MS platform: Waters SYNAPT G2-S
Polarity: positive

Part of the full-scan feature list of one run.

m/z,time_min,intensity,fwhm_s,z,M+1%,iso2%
832.6314,5.02,5.7e2,57,-,-,-
277.1899,5.02,4.8e2,106,-,-,-
830.6511,5.02,4.8e2,17,-,-,-
225.1961,5.02,4.6e2,89,-,-,-
256.2629,5.02,4.3e2,45,-,-,-
783.1448,5.02,3.9e2,52,-,-,-
782.1382,5.02,3.9e2,20,-,-,-
271.1517,5.02,3.8e2,37,-,-,-
711.2053,5.02,2.7e2,37,-,-,-
483.2193,5.08,8.6e2,134,-,-,-
846.7056,5.08,7.4e2,82,-,-,-
199.1805,5.08,6.1e2,62,-,-,-
214.2529,5.08,5.2e2,97,-,-,-
649.4196,5.08,5.2e2,69,-,-,-
523.4698,5.08,4.8e2,126,-,-,-
176.1076,5.08,4.7e2,77,-,-,-
605.3981,5.08,4.5e2,69,-,-,-
323.1954,5.08,4.3e2,77,-,-,-
845.7085,5.16,6.5e2,29,-,-,-
428.3729,5.16,6.4e2,102,-,-,-
731.1402,5.16,6.1e2,74,-,-,-
603.5342,5.16,5.7e2,81,-,-,-
611.3508,5.16,5.4e2,65,-,-,-
773.6036,5.16,3.9e2,32,-,-,-
789.6332,5.22,1.1e3,107,-,-,-
787.6069,5.22,8.8e2,21,-,-,-
705.1366,5.22,8.1e2,54,-,-,-
305.1530,5.22,7.1e2,15,-,-,-
371.2268,5.22,6.1e2,89,-,-,-
841.6501,5.22,5.7e2,57,-,-,-
696.6455,5.22,5.6e2,37,-,-,-
401.2684,5.22,4.9e2,45,-,-,-
789.5994,5.22,4.9e2,61,-,-,-
836.2175,5.22,4.7e2,61,-,-,-
760.5707,5.22,4.6e2,57,-,-,-
600.4707,5.22,3.8e2,69,-,-,-
781.1382,5.30,8.9e2,37,-,-,-
139.1234,5.30,7.8e2,94,-,-,-
585.2910,5.30,7.1e2,37,-,-,-
811.5836,5.30,5.8e2,49,-,-,-
839.6225,5.30,5.2e2,29,-,-,-
371.3272,5.30,5.1e2,65,-,-,-
438.3166,5.30,5.0e2,122,-,-,-
432.2781,5.30,4.7e2,37,-,-,-
733.5415,5.30,4.5e2,32,-,-,-
567.3258,5.30,4.0e2,111,-,-,-
839.6558,5.30,4.0e2,77,-,-,-
176.1065,5.30,3.9e2,37,-,-,-
269.2666,5.30,3.6e2,20,-,-,-
340.3947,5.30,3.2e2,40,-,-,-
305.1875,5.30,3.2e2,37,-,-,-
842.6660,5.36,1.0e3,155,-,-,-
184.1812,5.36,9.5e2,69,-,-,-
813.6387,5.36,8.8e2,20,-,-,-
347.1763,5.36,6.6e2,57,-,-,-
362.3679,5.36,5.1e2,69,-,-,-
129.1032,5.36,4.2e2,32,-,-,-
520.3291,5.36,3.6e2,57,-,-,-
703.5079,5.36,3.0e2,44,-,-,-
306.1607,5.36,2.8e2,20,-,-,-
832.6712,5.42,7.1e2,24,-,-,-
621.3942,5.42,6.3e2,171,-,-,-
395.1626,5.42,5.5e2,61,-,-,-
439.1867,5.42,5.4e2,54,-,-,-
801.6448,5.42,4.7e2,49,-,-,-
119.0884,5.42,4.5e2,69,-,-,-
313.2721,5.42,4.2e2,45,-,-,-
746.5613,5.42,4.0e2,42,-,-,-
318.2777,5.42,3.7e2,54,-,-,-
815.6143,5.42,3.4e2,37,-,-,-
848.7649,5.42,3.3e2,32,-,-,-
763.5603,5.42,3.3e2,33,-,-,-
195.1215,5.42,3.1e2,45,-,-,-
324.3257,5.50,1.1e3,134,-,-,-
322.2110,5.50,7.9e2,114,-,-,-
731.5304,5.50,5.5e2,195,-,-,-
210.1578,5.50,5.4e2,57,-,-,-
811.6003,5.50,5.3e2,42,-,-,-
840.6401,5.50,5.0e2,40,-,-,-
635.4128,5.50,4.8e2,29,-,-,-
503.3288,5.50,4.4e2,74,-,-,-
703.4176,5.50,3.8e2,61,-,-,-
349.3321,5.50,3.7e2,52,-,-,-
437.2058,5.50,3.5e2,69,-,-,-
827.6455,5.56,8.4e2,106,1,79,-
325.1882,5.56,7.1e2,126,-,-,-
842.6791,5.56,6.7e2,81,-,-,-
415.2515,5.56,6.2e2,134,-,-,-
347.1871,5.56,6.2e2,40,-,-,-
665.4581,5.56,5.6e2,146,-,-,-
733.5330,5.56,3.9e2,82,-,-,-
748.5596,5.56,3.8e2,33,-,-,-
842.6477,5.56,3.7e2,29,-,-,-
814.6020,5.56,3.0e2,24,-,-,-
227.2215,5.56,2.5e2,20,-,-,-
829.6531,5.64,9.3e2,17,-,-,-
832.6843,5.64,9.2e2,74,1,46,-
780.1593,5.64,6.5e2,29,-,-,-
363.1638,5.64,4.5e2,44,-,-,-
280.1871,5.70,6.9e2,36,-,-,-
551.5009,5.70,6.4e2,36,-,-,-
839.6112,5.70,5.5e2,163,-,-,-
799.6202,5.70,5.1e2,65,-,-,-
762.5773,5.70,4.2e2,57,-,-,-
379.1910,5.70,4.0e2,65,-,-,-
537.4862,5.70,4.0e2,97,-,-,-
761.5617,5.70,3.9e2,61,-,-,-
835.6043,5.70,3.5e2,36,-,-,-
709.4437,5.70,2.8e2,40,-,-,-
829.6773,5.78,7.9e2,32,-,-,-
717.5126,5.78,5.3e2,191,-,-,-
252.1704,5.78,5.2e2,49,-,-,-
509.3588,5.78,4.4e2,32,-,-,-
411.2780,5.78,2.9e2,37,-,-,-
837.2427,5.83,6.4e2,90,-,-,-
732.5458,5.83,5.8e2,118,-,-,-
782.1501,5.83,4.8e2,17,-,-,-
430.0878,5.83,4.5e2,57,-,-,-
405.2214,5.83,4.3e2,99,-,-,-
214.0413,5.83,4.2e2,29,-,-,-
760.5818,5.83,4.0e2,50,-,-,-
277.1918,5.83,3.9e2,45,-,-,-
175.1448,5.83,3.8e2,53,-,-,-
547.3529,5.83,3.8e2,53,-,-,-
389.3971,5.83,3.4e2,53,-,-,-
846.6959,5.89,9.8e2,122,-,-,-
250.1909,5.89,8.5e2,45,-,-,-
788.6102,5.89,6.8e2,212,-,-,-
734.5308,5.89,5.0e2,45,-,-,-
571.2704,5.89,4.5e2,89,-,-,-
341.3520,5.89,4.0e2,37,-,-,-
136.9406,5.89,3.7e2,25,-,-,-
801.6312,5.97,9.2e2,126,1,59,-
270.2179,5.97,8.3e2,49,-,-,-
723.5124,5.97,7.7e2,29,-,-,-
664.4459,5.97,7.6e2,28,-,-,-
111.0920,5.97,6.7e2,134,-,-,-
577.3728,5.97,4.9e2,53,-,-,-
431.3926,5.97,4.9e2,45,-,-,-
466.3471,5.97,4.9e2,187,-,-,-
693.4465,5.97,4.7e2,20,-,-,-
184.1699,5.97,4.5e2,65,-,-,-
188.1284,5.97,4.3e2,93,-,-,-
241.2700,5.97,3.5e2,36,-,-,-
615.2355,6.03,1.1e3,33,1,54,-
779.1572,6.03,1.0e3,24,-,-,-
843.6617,6.03,8.0e2,49,-,-,-
608.3889,6.03,7.2e2,74,-,-,-
787.6150,6.03,6.1e2,24,-,-,-
761.5968,6.03,5.6e2,65,-,-,-
259.2834,6.03,5.1e2,20,-,-,-
785.5887,6.03,5.1e2,45,-,-,-
824.5579,6.03,4.7e2,89,-,-,-
351.1022,6.03,4.2e2,44,-,-,-
313.3219,6.03,4.0e2,32,-,-,-
210.1579,6.03,3.5e2,40,-,-,-
777.5752,6.03,3.4e2,24,-,-,-
705.5017,6.03,3.0e2,65,-,-,-
546.4005,6.03,2.7e2,40,-,-,-
762.2224,6.11,1.1e3,44,-,-,-
170.1291,6.11,5.8e2,62,-,-,-
252.2057,6.11,5.7e2,57,-,-,-
310.2212,6.11,5.2e2,77,-,-,-
773.6033,6.11,5.2e2,32,1,54,-
759.5529,6.11,4.5e2,33,-,-,-
195.1579,6.11,3.8e2,29,-,-,-
828.6435,6.11,3.8e2,17,-,-,-
763.5704,6.11,3.8e2,37,-,-,-
198.1598,6.11,3.3e2,20,-,-,-
837.6009,6.17,7.2e2,118,-,-,-
759.5640,6.17,6.9e2,86,-,-,-
603.5311,6.17,5.3e2,69,-,-,-
817.6364,6.17,4.6e2,33,-,-,-
213.2083,6.17,4.4e2,70,-,-,-
517.3482,6.17,4.1e2,24,-,-,-
276.1924,6.17,3.5e2,60,-,-,-
212.2349,6.25,6.8e2,52,-,-,-
723.5038,6.25,5.4e2,82,-,-,-
847.6986,6.25,5.3e2,15,-,-,-
665.4155,6.25,5.1e2,28,-,-,-
775.6184,6.25,4.8e2,154,-,-,-
264.1956,6.25,4.5e2,89,-,-,-
473.3238,6.25,4.4e2,53,-,-,-
745.5334,6.25,4.1e2,40,-,-,-
322.1340,6.25,3.1e2,42,-,-,-
706.5045,6.25,2.9e2,33,-,-,-
844.6925,6.31,8.9e2,53,-,-,-
818.6610,6.31,8.4e2,52,-,-,-
780.1488,6.31,7.7e2,32,-,-,-
226.1439,6.31,6.4e2,74,-,-,-
280.1918,6.31,5.9e2,131,-,-,-
181.0333,6.31,4.1e2,37,-,-,-
811.5880,6.31,4.1e2,53,-,-,-
256.2631,6.31,3.9e2,32,-,-,-
324.2021,6.31,3.5e2,28,-,-,-
564.3549,6.31,3.5e2,85,-,-,-
575.4964,6.31,3.0e2,49,-,-,-
176.1281,6.37,1.2e3,82,-,-,-
803.6370,6.37,6.1e2,28,-,-,-
752.2226,6.37,6.0e2,52,-,-,-
